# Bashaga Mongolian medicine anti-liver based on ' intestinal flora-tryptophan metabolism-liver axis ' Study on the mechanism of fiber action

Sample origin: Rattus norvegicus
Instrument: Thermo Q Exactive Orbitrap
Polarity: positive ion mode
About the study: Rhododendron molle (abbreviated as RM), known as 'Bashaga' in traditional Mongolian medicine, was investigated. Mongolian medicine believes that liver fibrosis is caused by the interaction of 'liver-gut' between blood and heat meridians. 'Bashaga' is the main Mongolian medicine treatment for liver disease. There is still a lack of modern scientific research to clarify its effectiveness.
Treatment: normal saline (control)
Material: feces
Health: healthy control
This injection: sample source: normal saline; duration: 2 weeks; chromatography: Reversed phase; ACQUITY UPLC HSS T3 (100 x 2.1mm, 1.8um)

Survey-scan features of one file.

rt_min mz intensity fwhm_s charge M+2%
8.21 461.3632 1.9e5 9 - -
8.21 601.3334 1.8e5 17 - -
8.21 503.3352 1.7e5 11 - -
8.21 199.9757 1.5e5 28 - -
8.21 296.1449 1.4e5 15 - -
8.21 645.4289 1.4e5 13 - -
8.21 647.4492 1.3e5 17 - -
8.21 228.0077 1.2e5 20 - -
8.21 659.4041 1.1e5 33 - -
8.21 514.3225 1.1e5 39 - -
8.21 531.3663 1.0e5 13 - -
8.21 623.3152 1.0e5 13 - -
8.21 688.5201 9.8e4 17 - -
8.21 229.2723 9.2e4 26 - -
8.24 498.3640 8.8e5 11 - -
8.24 316.1834 3.2e5 24 2 -
8.24 548.3711 2.8e5 7 - -
8.24 209.0962 2.6e5 22 - -
8.24 215.1794 1.7e5 7 - -
8.24 303.2320 1.6e5 11 - -
8.24 485.3261 1.6e5 13 - -
8.24 612.3229 1.0e5 50 - -
8.24 302.1858 1.0e5 35 - -
8.24 267.9784 1.0e5 30 - -
8.24 158.0966 9.5e4 24 - -
8.28 357.2790 9.9e5 17 1 -
8.28 478.2932 5.8e5 13 1 -
8.28 306.2793 5.7e5 13 - -
8.28 371.2948 4.0e5 9 - -
8.28 108.0234 2.3e5 104 - -
8.28 130.5219 1.7e5 44 - -
8.28 632.3615 1.3e5 37 - -
8.28 180.9899 1.3e5 13 - -
8.28 154.0051 9.6e4 17 - -
8.32 146.0602 1.6e6 11 1 -
8.32 454.3377 1.5e6 9 - -
8.32 497.3240 1.3e6 9 1 -
8.32 192.0657 9.9e5 13 - -
8.32 548.3377 6.7e5 11 1 -
8.32 421.3466 6.2e5 11 1 -
8.32 566.3476 5.2e5 11 1 -
8.32 588.3297 5.1e5 9 1 -
8.32 439.3213 4.7e5 11 1 -
8.32 209.1901 4.4e5 9 - -
8.32 174.0552 2.4e5 9 - -
8.32 508.3765 2.2e5 11 - -
8.32 558.3851 1.1e5 37 - -
8.32 393.3517 1.1e5 13 - -
8.32 583.3747 1.0e5 11 - -
8.32 151.0355 1.0e5 33 - -
8.32 275.2007 9.5e4 17 - -
8.35 774.4843 7.2e5 13 1 -
8.35 349.2351 4.0e5 9 - -
8.35 363.2894 3.3e5 9 - -
8.35 760.5045 2.1e5 11 - -
8.35 453.3576 2.0e5 22 - -
8.35 844.4899 1.7e5 33 - -
8.35 304.2999 1.0e5 39 - -
8.39 459.3473 1.6e6 9 1 -
8.39 441.3368 1.4e6 11 1 -
8.39 383.2946 1.3e6 9 - -
8.39 374.2252 8.8e5 63 2 -
8.39 478.3621 8.5e5 9 - -
8.39 401.3053 7.1e5 9 - -
8.39 423.3259 6.8e5 11 1 -
8.39 177.1640 6.0e5 11 - -
8.39 369.2789 6.0e5 7 - -
8.39 387.2895 5.2e5 11 - -
8.39 383.3308 3.7e5 9 - -
8.39 399.2719 3.6e5 11 - -
8.39 418.2696 2.4e5 22 2 -
8.39 464.2837 1.4e5 13 - -
8.39 529.3392 1.3e5 11 - -
8.39 489.3580 1.0e5 26 - -
8.39 166.9546 9.4e4 20 - -
8.43 410.3117 1.3e6 9 - -
8.43 319.2246 1.0e6 11 1 -
8.43 261.2215 8.6e5 11 - -
8.43 353.1623 6.6e5 9 - -
8.43 243.2110 3.4e5 11 - -
8.43 394.1892 2.7e5 9 - -
8.43 407.2769 2.2e5 7 - -
8.43 187.1484 8.7e4 20 - -
8.46 409.3316 1.5e6 9 1 -
8.46 351.2896 1.1e6 7 - -
8.46 361.2740 6.7e5 9 - -
8.46 391.3208 4.7e5 24 - -
8.46 384.2381 1.2e5 54 - -
8.46 224.0117 1.2e5 20 - -
8.46 101.5093 1.1e5 33 - -
8.50 313.2739 5.1e5 11 - -
8.50 452.3137 3.9e5 9 - -
8.50 375.2527 2.6e5 13 - -
8.50 251.1642 1.4e5 13 - -
8.50 461.3629 8.6e4 11 - -
8.53 296.2587 1.2e6 9 1 -
8.53 363.2896 1.1e6 7 - -
8.53 267.1957 1.1e6 9 - -
8.53 366.2853 8.1e5 9 - -
8.53 515.3192 5.2e5 15 - -
